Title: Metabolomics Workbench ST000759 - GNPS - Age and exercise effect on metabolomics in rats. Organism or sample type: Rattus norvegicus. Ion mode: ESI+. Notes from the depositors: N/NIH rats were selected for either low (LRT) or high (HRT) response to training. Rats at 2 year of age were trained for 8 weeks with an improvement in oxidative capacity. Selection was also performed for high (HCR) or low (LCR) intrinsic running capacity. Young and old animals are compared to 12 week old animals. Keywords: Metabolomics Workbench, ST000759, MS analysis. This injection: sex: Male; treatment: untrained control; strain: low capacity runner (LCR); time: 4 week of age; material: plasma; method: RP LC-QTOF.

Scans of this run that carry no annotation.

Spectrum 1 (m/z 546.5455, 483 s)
546.545 100
151.097 33
333.304 5
333.291 4
100.118 4
89.064 3
347.311 3
529.365 3
422.390 3
291.221 2
156.112 2
270.279 2
511.382 2
83.085 2
147.117 2
133.086 1
529.383 1

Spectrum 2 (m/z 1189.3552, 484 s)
1189.351 100
823.658 17
824.660 5
824.634 2
790.595 1
1183.224 1
1127.666 1
839.619 1
59.067 1
309.281 1
1111.503 1
908.637 1
908.667 1
866.635 1

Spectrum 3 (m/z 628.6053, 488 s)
628.598 100
264.268 18
411.346 18
262.253 13
610.589 12
439.379 9
467.414 8
383.310 7
593.556 4
282.280 3
626.641 3
280.270 3
593.534 3
598.598 2
611.533 2
252.265 2
250.254 2
329.300 2
339.293 1
611.444 1
313.265 1
88.115 1
97.104 1
59.063 1
342.300 1
313.276 1

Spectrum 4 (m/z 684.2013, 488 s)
684.202 100
429.089 21
341.019 18
355.069 11
221.085 5
207.030 3
400.981 3
281.053 3
295.101 3
324.978 2
147.065 2
624.312 1
602.378 1
267.014 1
487.152 1
266.987 1
73.048 1
355.090 1

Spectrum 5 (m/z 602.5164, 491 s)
88.113 100
283.262 96
311.291 32
441.378 30
417.254 29
212.126 21
255.230 19
416.257 17
585.534 15
297.276 8
389.306 7
311.322 6
500.305 5
177.108 4
328.141 4
269.248 4
262.252 4
99.118 3
567.525 3
525.225 3

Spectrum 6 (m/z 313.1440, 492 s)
149.022 100
91.055 67
313.147 49
205.085 46
239.069 14
65.043 3
296.215 3
254.148 3
212.101 3
173.138 2
88.115 2

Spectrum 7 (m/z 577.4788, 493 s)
577.481 100
517.463 28
413.263 10
461.397 10
191.109 10
517.434 7
478.505 6
560.384 5
163.112 3
247.173 1
103.130 1
102.129 1
149.094 1

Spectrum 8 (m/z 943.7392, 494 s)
413.269 100
842.666 49
815.673 19
856.711 13
837.697 11
553.468 10
936.640 9
184.075 9
883.545 9
757.563 8
553.446 7
842.644 7
856.642 4
838.701 4
812.628 4
682.674 4
923.612 2
100.114 2
839.639 2

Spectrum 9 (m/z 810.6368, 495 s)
669.618 100
184.073 30
751.526 2

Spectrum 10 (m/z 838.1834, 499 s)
778.605 100
654.614 68
779.609 29
838.182 25
655.618 12

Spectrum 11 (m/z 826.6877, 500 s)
815.700 100
184.072 29
778.606 22
654.617 11
767.587 4
436.343 3
632.637 2
808.713 2

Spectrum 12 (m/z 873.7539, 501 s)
815.701 100
873.750 24
184.073 16
786.601 8

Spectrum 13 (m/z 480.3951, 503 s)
480.397 100
88.113 87
89.117 33
420.324 7
90.119 4
411.310 2

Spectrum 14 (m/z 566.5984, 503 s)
476.307 100
549.558 89
59.064 48
476.822 33
531.535 30
508.537 30
549.599 29
549.506 28
88.111 25
549.536 25
549.396 22
560.668 18
506.319 17
549.494 15
264.265 13
549.364 13
517.493 13
175.143 9
548.589 9
513.546 9
363.182 7
88.119 4
71.091 3
254.287 3
149.127 2

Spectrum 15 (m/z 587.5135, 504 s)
552.502 100
570.430 63
59.062 48
264.271 37
265.272 36
413.255 8
102.131 8
181.090 8
88.106 5
535.326 4
429.250 4
314.288 3

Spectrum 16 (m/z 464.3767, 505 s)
464.370 100
74.098 80
434.335 36
88.112 9
171.138 7
447.111 6
162.949 5
343.020 4
381.200 3
165.040 3
102.128 3

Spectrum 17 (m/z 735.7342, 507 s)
735.733 100
88.113 31
630.617 20
648.628 9
264.268 3
612.609 2
733.380 1
282.279 1

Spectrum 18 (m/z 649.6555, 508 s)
631.621 100
264.269 21
265.272 17
613.612 11
282.279 4
283.282 3
601.609 3
562.402 2

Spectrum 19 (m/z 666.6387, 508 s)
666.634 100
631.566 27
648.627 19
367.319 13
339.292 13
311.292 7
649.568 4
630.605 3
262.248 2
88.115 2
337.280 2
280.267 2
630.635 1
298.285 1
610.402 1
369.344 1
316.283 1
365.303 1
313.276 1
648.550 1
184.071 1
368.393 1
393.340 1
341.308 1
654.629 1
631.502 1

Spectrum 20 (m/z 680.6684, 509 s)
680.661 100
663.453 69
607.394 21
495.263 15
551.327 14
59.063 10
662.639 5
670.604 4
439.206 3
604.611 2
519.429 2
311.290 2
662.669 1
645.590 1

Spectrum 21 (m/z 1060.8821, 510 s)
670.610 100
1060.889 42
413.267 5
1043.826 2

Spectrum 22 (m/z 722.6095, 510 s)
369.351 100
722.602 73
687.566 12
319.225 10
282.279 7
705.499 6
301.215 4
704.593 3
161.134 2
581.538 2
147.116 2
287.273 2

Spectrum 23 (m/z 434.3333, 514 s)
434.331 100
425.330 16
88.114 13
162.946 8
351.209 5
319.196 4
399.323 4
264.271 4
302.213 3
356.933 3
399.287 3
222.020 3
102.130 3
286.881 2
399.234 2
150.027 2
417.254 2
417.318 2
237.002 2
100.117 2
351.175 2
417.229 2
373.985 1
320.203 1
315.228 1
241.158 1
417.136 1
417.208 1
229.140 1
399.224 1
222.039 1
392.210 1
392.253 1
381.327 1
373.954 1
374.017 1

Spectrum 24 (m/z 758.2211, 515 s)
758.221 100
281.051 16
503.107 13
429.086 10
341.018 7
415.037 5
355.070 5
221.084 3
184.073 2
147.065 2
207.032 1
326.966 1
295.102 1
266.998 1
741.196 1
475.005 1

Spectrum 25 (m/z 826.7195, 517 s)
766.622 100
808.701 98
646.647 46
184.073 37
436.344 31
264.268 21
688.596 13
815.700 12
391.285 11
628.643 9
767.580 7
623.502 6
767.503 6
664.645 5
685.640 4
767.617 4
659.613 4
658.585 3
821.706 3
690.637 3
282.280 3
643.614 3
567.457 3

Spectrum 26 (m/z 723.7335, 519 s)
723.733 100
88.113 35
618.617 20
636.627 8
264.268 4
370.354 2
369.351 2
600.610 2
706.506 1
663.453 1

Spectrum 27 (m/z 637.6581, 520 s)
619.621 100
264.269 26
265.272 21
601.610 12
282.279 4
283.284 3
589.612 3
252.267 3

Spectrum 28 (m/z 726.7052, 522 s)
88.112 100
708.685 23
709.604 17
370.358 12
709.505 10
668.631 10
59.064 8
621.617 7
453.357 6
371.357 6
358.196 5
667.489 5
357.198 5
690.693 4
724.354 3
682.575 3
673.665 3
666.744 3
611.535 3
690.670 3
357.207 3
551.531 3
639.641 3
89.116 3

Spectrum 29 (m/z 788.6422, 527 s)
647.633 100
184.073 71
185.076 5

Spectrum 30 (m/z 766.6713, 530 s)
766.661 100
706.504 12
581.544 7
88.114 5
102.129 5
707.518 3
633.634 2
748.691 2
649.608 2
672.640 2
689.500 2
705.493 2
117.106 2
184.073 2
749.655 2
580.532 2
672.621 1
749.477 1
580.368 1
608.610 1
673.639 1
749.503 1
103.132 1
667.638 1
651.653 1
467.379 1
116.148 1
415.285 1
730.562 1
764.072 1
376.199 1
749.583 1
648.600 1
684.635 1
577.523 1
291.231 1

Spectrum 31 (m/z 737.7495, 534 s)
737.749 100
88.113 46
632.634 31
650.644 12
264.268 5
614.622 2
702.577 1
735.400 1

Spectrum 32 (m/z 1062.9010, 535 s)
672.626 100
1062.901 57
413.267 11

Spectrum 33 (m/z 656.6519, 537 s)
656.649 100
439.378 19
411.347 4
591.374 4
621.582 4
383.317 3
467.407 3
495.442 3
309.047 3
621.421 2
638.648 2
639.429 1
183.175 1
313.273 1
549.297 1
281.018 1
337.080 1
608.626 1
383.349 1
88.114 1
579.353 1
369.341 1

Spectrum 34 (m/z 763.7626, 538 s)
763.766 100
184.073 70
646.649 40
88.113 17
664.658 13
185.076 13
658.648 10
264.269 8
676.663 5
628.636 4

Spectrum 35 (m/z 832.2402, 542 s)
832.239 100
355.069 22
281.050 6
773.506 4
649.517 3
221.085 3
503.109 3
429.087 3
415.037 2
341.020 2
184.073 2
577.126 1
815.206 1
267.000 1
326.971 1
400.982 1
207.033 1
147.063 1
295.100 1
627.534 1

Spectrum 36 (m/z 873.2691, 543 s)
873.267 100
184.073 9
786.602 6
59.064 6
813.562 1
870.890 1
813.238 1
785.600 1

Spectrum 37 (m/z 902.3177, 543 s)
902.314 100
88.112 30
843.618 23
843.602 21
842.585 11
885.705 11
815.694 9
629.478 6
885.359 5
885.621 5
842.570 4
842.616 4
146.981 4
686.639 4
601.519 3
184.074 3
820.513 3
858.594 3
603.534 2
884.135 1
841.584 1

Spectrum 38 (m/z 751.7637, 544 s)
751.765 100
88.113 29
646.647 20
664.659 7
264.269 3
628.636 1
652.661 1
749.373 1

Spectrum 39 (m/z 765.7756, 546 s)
765.779 100
102.128 38
680.620 26
648.654 16
646.652 10
580.540 9
664.660 6
666.667 5
647.652 4
264.268 3
703.602 2
88.114 2
630.651 2
579.538 1
265.272 1
184.075 1
665.662 1
446.366 1
748.589 1
730.612 1
628.639 1

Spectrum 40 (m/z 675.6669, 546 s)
640.628 100
360.353 26
675.665 13
658.638 3
